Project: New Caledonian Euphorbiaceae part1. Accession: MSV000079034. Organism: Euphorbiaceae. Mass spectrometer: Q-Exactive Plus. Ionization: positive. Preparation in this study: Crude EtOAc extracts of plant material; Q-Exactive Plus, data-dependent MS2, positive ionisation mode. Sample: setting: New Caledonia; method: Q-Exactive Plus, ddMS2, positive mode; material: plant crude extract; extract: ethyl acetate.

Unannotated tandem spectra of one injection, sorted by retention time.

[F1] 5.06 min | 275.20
55.0549 21
67.0549 23
69.0703 20
81.0704 35
91.0546 48
93.0704 26
95.0860 27
105.0701 94
107.0858 28
119.0857 83
131.0860 17
133.1012 100
145.1008 25
147.1167 72
159.1166 26
161.1320 17
173.1321 17
275.2002 90

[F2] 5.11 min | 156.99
74.9380 32
78.9975 4
92.9484 11
97.0079 8
106.9922 22
115.9642 100
125.0026 29
133.9746 20

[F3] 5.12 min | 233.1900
57.0705 4
177.1276 1
217.1585 14
218.1617 2
233.1898 100

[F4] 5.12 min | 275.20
55.0549 23
64.0925 28
69.0705 25
79.0546 19
81.0704 39
91.0546 39
93.0703 34
95.0859 31
105.0700 78
107.0857 35
119.0856 75
121.1014 24
131.0853 27
133.1011 99
145.1008 26
147.1167 70
159.1167 27
275.2003 100

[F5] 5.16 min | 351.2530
67.0548 31
79.0547 41
81.0703 60
93.0702 79
95.0859 43
105.0701 47
107.0857 60
109.1014 27
119.0856 65
121.1013 58
133.1011 78
135.1167 53
145.1009 31
147.1166 83
149.1324 29
159.1164 30
161.1324 53
259.2053 100

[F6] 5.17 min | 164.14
72.9376 19
90.9480 9
107.0858 3
113.9638 75
131.9741 18
164.1431 100

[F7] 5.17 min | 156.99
74.9380 32
78.9975 4
92.9484 10
97.0078 8
106.9921 18
115.9641 100
125.0025 23
133.9745 21

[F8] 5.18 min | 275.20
55.0549 25
67.0549 32
69.0704 24
81.0703 49
83.0858 25
91.0545 42
93.0704 38
95.0857 37
105.0702 77
107.0858 43
119.0856 77
121.1013 26
131.0855 29
133.1011 98
145.1011 31
147.1167 68
159.1166 36
275.2001 100

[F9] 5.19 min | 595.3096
535.2876 100
536.2911 10
595.3101 12

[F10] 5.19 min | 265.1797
73.0289 100
105.0700 72
119.0857 68
131.0853 32
133.1011 24
143.0852 23
145.1009 49
159.1167 59
163.1117 64
171.1168 83
173.1322 49
175.1481 40
183.1166 27
187.1478 55
193.1585 55
196.1241 24
207.1377 51
229.1588 36

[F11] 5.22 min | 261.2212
67.0548 45
79.0547 52
81.0703 71
93.0703 100
95.0859 58
105.0701 23
107.0858 79
109.1014 34
121.1013 88
133.1012 25
135.1168 73
145.1011 27
147.1167 25
149.1324 65
161.1324 29
163.1480 50
243.2106 55
261.2211 61

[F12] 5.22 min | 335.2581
57.0342 32
67.0549 66
69.0705 20
79.0548 26
81.0704 100
93.0703 46
95.0859 100
107.0859 42
109.1015 56
121.1014 46
123.1169 18
133.1012 20
135.1169 48
147.1167 20
149.1325 32
161.1326 18
261.2216 31
335.2582 26

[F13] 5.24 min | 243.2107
67.0548 14
81.0704 19
95.0859 22
105.0702 12
109.1014 18
119.0857 18
121.1014 22
131.0856 22
133.1012 26
135.1168 20
145.1011 25
147.1167 33
149.1324 11
159.1168 23
161.1324 43
173.1325 35
187.1480 24
243.2106 100

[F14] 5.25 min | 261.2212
67.0548 51
79.0547 55
81.0704 80
93.0703 100
95.0859 68
107.0858 86
109.1014 34
119.0857 24
121.1013 84
133.1012 28
135.1168 68
145.1012 24
147.1169 27
149.1325 60
161.1325 27
163.1480 46
243.2106 41
261.2212 50

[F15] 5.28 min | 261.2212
67.0549 47
79.0547 55
81.0704 73
93.0703 100
95.0859 67
107.0858 78
109.1015 35
121.1013 97
131.0856 32
133.1011 34
135.1169 75
145.1012 36
147.1168 32
149.1326 71
161.1325 33
163.1481 49
243.2108 56
261.2211 68

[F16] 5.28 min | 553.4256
67.0549 62
69.0705 52
81.0704 81
93.0703 49
95.0859 100
105.0702 39
107.0859 55
109.1014 56
119.0857 61
131.0856 42
133.1012 46
145.1011 66
157.1012 54
159.1168 50
171.1167 56
173.1325 39
185.1324 57
553.4257 46

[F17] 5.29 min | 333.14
131.0002 36
140.9846 28
143.0002 22
167.0001 23
169.0157 34
170.9950 21
174.9900 80
177.0209 27
181.0159 20
185.0107 47
189.0057 100
191.0367 23
199.0262 40
201.0053 20
203.0211 30
209.0106 20
215.0210 25
315.1628 83

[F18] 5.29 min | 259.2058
91.0545 19
105.0701 48
117.0700 37
119.0856 49
131.0855 43
133.1012 61
143.0854 30
145.1011 49
147.1167 48
157.1012 21
159.1167 100
161.1325 20
171.1167 31
173.1324 67
185.1323 43
199.1479 28
241.1950 22
259.2057 42

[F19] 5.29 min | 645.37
64.0875 25
170.9944 21
174.9900 48
185.0107 38
189.0054 100
197.0109 18
199.0263 41
203.0209 41
205.0521 21
211.0264 24
215.0205 31
237.0411 18
263.0563 18
277.0722 23
330.1211 20
331.1311 20
332.1393 24
333.1355 60

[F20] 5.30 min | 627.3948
189.0054 4
315.1628 77
316.1662 7
333.1736 100
334.1768 8
351.1842 20
356.1890 3

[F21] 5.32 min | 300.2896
57.0705 16
58.0658 36
71.0861 12
85.1016 7
104.0709 58
264.2672 2
282.2791 3
300.2895 100

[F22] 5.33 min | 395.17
98.0967 100
99.1000 3
182.1539 17
294.0907 3
311.1169 53
312.1182 4

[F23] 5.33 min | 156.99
74.9381 31
92.9485 11
97.0079 6
106.9922 16
115.9642 100
125.0026 21
133.9747 20

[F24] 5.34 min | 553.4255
67.0548 57
69.0705 46
81.0704 88
93.0703 46
95.0859 100
107.0859 49
109.1014 53
119.0858 58
131.0856 52
133.1013 52
145.1011 62
157.1011 59
159.1167 66
171.1167 67
173.1324 46
185.1324 55
199.1480 44
553.4257 57

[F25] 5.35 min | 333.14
131.0002 31
140.9846 29
143.0003 26
155.0001 24
157.0159 21
166.9999 19
169.0157 33
170.9950 25
174.9900 81
177.0207 29
183.0316 20
185.0107 59
189.0056 100
191.0363 22
199.0264 33
201.0054 23
203.0211 36
315.1630 70

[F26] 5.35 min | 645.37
170.9953 19
174.9900 49
185.0105 46
189.0055 100
191.0359 28
199.0265 38
201.0054 19
203.0212 52
205.0520 24
211.0273 26
215.0210 24
231.0672 20
237.0420 20
263.0583 30
277.0728 19
331.1309 22
332.1409 23
333.1354 70

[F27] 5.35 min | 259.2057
91.0546 20
105.0701 45
117.0701 37
119.0857 56
131.0856 38
133.1012 58
143.0855 28
145.1011 64
147.1168 48
157.1012 23
159.1168 100
161.1323 26
171.1168 35
173.1325 67
185.1324 40
199.1481 28
241.1951 21
259.2055 50

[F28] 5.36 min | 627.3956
189.0052 4
315.1630 80
316.1672 5
333.1737 100
334.1769 7
351.1841 18

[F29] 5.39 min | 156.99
74.9380 31
92.9484 10
97.0079 6
106.9921 15
115.9642 100
125.0025 18
133.9746 19

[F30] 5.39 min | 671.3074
493.2225 7
506.2300 3
507.2376 15
509.2191 4
510.2243 3
519.2395 7
537.2512 5
538.2523 3
547.2302 4
562.2502 3
565.2495 4
583.2907 9
584.2966 6
593.2759 100
594.2794 20
621.2708 17
622.2755 4
653.2967 6
